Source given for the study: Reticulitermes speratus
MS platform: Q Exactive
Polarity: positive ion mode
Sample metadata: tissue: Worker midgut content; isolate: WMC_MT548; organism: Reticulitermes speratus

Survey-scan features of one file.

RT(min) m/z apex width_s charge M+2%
43.84 868.7244 6.4e4 10 1 -
43.84 788.6775 5.4e4 12 1 -
43.84 809.6063 3.0e4 20 - -
43.87 645.5220 6.4e4 15 1 -
43.87 776.6771 6.4e4 23 1 -
43.87 633.5222 5.5e4 29 1 -
43.87 640.5671 2.6e4 15 - -
43.91 894.7402 5.1e4 34 1 -
43.91 826.6932 2.4e4 13 - -
43.94 611.5402 1.3e5 22 1 -
43.94 814.6931 1.0e5 11 1 -
43.94 835.6213 5.0e4 15 - -
43.94 226.0121 2.4e4 52 - -
43.96 726.6608 2.5e4 19 - -
44.00 823.6217 7.4e4 10 1 -
44.00 304.2626 4.6e4 16 - -
44.00 533.8426 2.5e4 57 - -
44.03 884.7345 9.3e4 9 1 18
44.03 635.5407 8.0e4 26 - -
44.03 304.3060 3.1e4 51 - -
44.03 724.7182 3.0e4 9 - -
44.03 287.2050 2.7e4 63 - -
44.06 752.6766 6.9e4 28 1 -
44.06 822.7188 6.6e4 11 1 -
44.06 673.4958 5.1e4 12 1 -
44.06 649.4961 4.9e4 29 - -
44.06 652.5667 3.7e4 12 1 -
44.06 846.7188 3.0e4 9 - -
44.06 769.6316 3.0e4 20 - -
44.06 304.1882 2.9e4 27 - -
44.08 785.6065 1.1e5 13 1 26
44.08 881.6640 4.0e4 14 1 -
44.08 773.6061 3.6e4 14 - -
44.18 756.7025 1.0e5 8 1 -
44.18 369.3515 5.7e4 21 - -
44.18 915.6695 3.0e4 29 - -
44.20 1276.3546 3.6e4 7 - -
44.20 650.4994 2.9e4 24 - -
44.20 687.5710 2.5e4 10 - -
44.23 1277.3543 5.5e4 7 1 49
44.23 626.6087 4.1e4 14 - -
44.23 920.7560 3.4e4 32 1 -
44.25 609.5248 2.6e4 14 - -
44.25 614.1810 2.4e4 177 - -
44.28 403.0018 3.0e4 235 - -
44.28 918.8111 2.6e4 12 - -
44.28 790.5902 2.5e4 30 - -
44.37 304.1929 3.7e4 43 - -
44.37 227.2005 2.7e4 31 - -
44.41 310.9774 4.1e4 152 - -
44.41 848.7336 3.1e4 18 1 -
44.43 946.7710 3.1e4 26 1 -
44.43 795.6477 2.6e4 30 - -
44.47 811.6221 1.0e5 16 1 28
44.47 796.6517 2.6e4 19 - -
44.50 609.3887 2.4e4 37 - -
44.53 886.7496 5.8e4 13 1 -
44.58 740.6771 5.0e4 8 - -
44.58 625.5553 3.7e4 12 - -
44.61 802.6921 2.7e4 7 1 -
44.64 837.6378 1.1e5 15 1 -
44.64 821.6631 3.9e4 20 1 -
44.67 896.7561 1.5e5 12 1 25
44.67 917.6851 6.9e4 11 1 -
44.67 637.5562 6.7e4 11 1 -
44.70 654.5824 2.9e4 11 - -
44.70 731.5967 2.4e4 7 - -
44.72 850.7077 2.5e4 7 - -
44.75 842.7244 1.2e5 22 1 -
44.75 863.6531 7.7e4 11 1 -
44.75 651.5118 4.2e4 15 - -
44.79 613.5558 8.8e4 17 1 -
44.79 740.6773 7.7e4 10 1 -
44.79 635.5385 3.4e4 14 - -
44.79 761.6076 3.3e4 8 - -
44.79 362.0455 2.5e4 8 - -
44.82 1353.3710 3.2e4 8 - -
44.85 860.7350 1.7e5 10 1 -
44.85 799.6220 1.7e5 10 1 21
44.85 783.6481 4.3e4 14 - -
44.85 881.6634 3.6e4 8 - -
44.88 771.6479 7.7e4 12 1 -
44.88 857.6650 4.4e4 12 1 -
44.88 640.6245 3.3e4 26 - -
44.88 877.6680 2.8e4 10 - -
44.88 537.5357 2.4e4 69 - -
44.92 883.6796 9.7e4 13 1 -
44.92 856.7390 7.4e4 15 1 -
44.92 809.6635 6.2e4 17 1 -
44.92 917.6858 6.1e4 11 - -
44.92 867.7054 3.0e4 11 - -
44.95 896.7569 1.5e5 11 1 -
44.95 894.7552 6.7e4 11 1 -
44.95 649.5563 3.8e4 9 - -
44.95 845.7417 3.0e4 16 - -
44.95 650.5595 2.6e4 16 - -
44.95 304.3094 2.6e4 21 - -
45.04 922.7716 1.4e5 19 1 19
45.04 812.6108 7.8e4 12 - -
45.04 943.7011 5.4e4 23 1 -
45.04 237.1638 2.5e4 184 - -
45.07 885.6746 1.3e5 10 1 -
45.07 304.2666 7.4e4 102 - -
45.07 830.7241 6.6e4 36 1 -
45.07 527.4350 2.5e4 142 - -
45.11 863.6920 6.1e4 10 1 -
45.11 304.1881 4.1e4 34 - -
45.11 239.1276 3.0e4 36 - -
45.14 754.6925 6.5e4 11 1 -
45.14 304.3043 3.4e4 53 - -
45.14 775.6220 2.7e4 19 - -
45.17 823.6792 1.1e5 29 1 -
45.20 801.6374 1.5e5 15 1 24
45.20 797.6638 9.4e4 25 1 -
45.20 795.7182 3.0e4 21 - -
45.20 850.7498 2.8e4 13 1 -
45.20 663.4540 2.5e4 272 - -
45.23 969.7174 9.7e4 13 1 30
45.23 785.6637 5.3e4 13 1 -
45.23 654.6402 3.1e4 7 - -
45.23 953.7425 2.7e4 25 1 -
45.27 263.0912 2.5e4 192 - -
45.30 766.6508 6.2e4 11 1 -
45.30 287.0739 5.2e4 511 - -
45.30 868.7401 4.3e4 22 1 -
45.39 880.7401 4.6e4 7 1 -
45.42 431.2380 2.5e4 24 - -
45.44 456.2203 2.7e4 56 - -
45.47 853.6689 1.4e5 22 - -
45.47 837.6951 3.7e4 28 1 -
45.47 855.6732 3.6e4 26 - -
45.50 827.6537 1.1e5 26 1 25
45.50 811.6793 4.4e4 26 - -
45.54 870.7553 1.5e5 22 1 -
45.54 888.7668 2.6e4 17 - -
45.57 849.6947 7.1e4 20 1 -
45.57 891.6849 6.7e4 20 1 -
45.57 395.1421 2.5e4 39 - -
45.57 287.2378 2.4e4 21 - -
45.63 304.1871 2.7e4 32 - -
45.66 917.7007 8.8e4 15 1 36
45.66 854.6724 7.8e4 26 - -
45.66 714.4290 4.0e4 19 - -
45.69 929.7438 4.0e4 8 1 -
45.73 858.7555 1.7e5 17 1 -
45.73 945.7171 1.4e5 9 1 -
45.73 304.2626 6.1e4 24 - -
45.73 863.7104 2.7e4 17 - -
45.76 879.6840 7.9e4 11 1 -
45.76 824.7658 6.3e4 9 - -
45.76 956.7624 3.9e4 25 - -
45.76 408.0510 3.7e4 31 - -
45.76 884.7722 3.5e4 19 - -
45.76 550.2179 3.4e4 21 - -
45.85 334.8815 2.5e4 98 - -
45.88 789.6384 4.5e4 11 1 -
45.92 768.7086 1.2e5 23 1 -
45.92 888.7648 2.7e4 8 - -
45.95 898.7845 1.1e5 12 1 -
45.95 864.7658 5.1e4 15 1 -
45.95 537.5358 2.5e4 100 - -
45.98 894.7001 3.2e4 8 - -
46.01 304.2299 7.4e4 151 - -
46.01 955.7591 7.0e4 9 - -
46.01 304.1934 3.7e4 100 - -
46.01 363.9673 3.1e4 42 - -
46.01 355.2846 2.7e4 17 - -
46.01 387.1360 2.6e4 52 - -
46.04 668.6563 3.2e4 19 - -
46.11 446.1208 2.7e4 27 - -
46.14 304.2666 7.7e4 62 - -
46.17 687.2025 3.8e4 74 - -
46.17 803.6535 3.0e4 29 - -
46.21 782.7240 1.2e5 11 1 16
46.21 849.7653 1.2e5 17 - -
46.21 943.7165 4.7e4 11 1 -
46.24 922.7873 1.5e5 11 1 -
46.24 813.6950 1.2e5 11 1 -
46.24 885.7741 2.7e4 34 - -
46.24 375.0067 2.4e4 57 - -
46.26 877.7263 1.4e5 17 1 19
46.26 304.2339 5.8e4 13 - -
46.29 761.2212 3.4e4 110 - -
46.33 839.7105 1.5e5 17 1 16
46.33 870.6897 7.1e4 17 - -
46.33 379.0974 4.7e4 244 - -
46.33 530.8701 2.4e4 15 - -
46.36 304.3076 3.5e4 35 - -
46.36 304.2027 3.1e4 25 - -
46.39 924.8012 7.9e4 10 1 -
46.39 789.4491 3.4e4 19 - -
46.39 289.2367 2.4e4 342 - -
46.49 865.7263 5.4e4 13 1 -
46.49 788.4481 4.3e4 21 - -
46.59 431.2381 2.7e4 60 - -
46.62 688.6037 3.1e4 11 - -
46.65 952.8189 7.4e4 11 - -
46.65 896.7195 4.1e4 9 - -
46.65 247.0938 2.7e4 22 - -
46.71 304.2660 6.8e4 35 - -
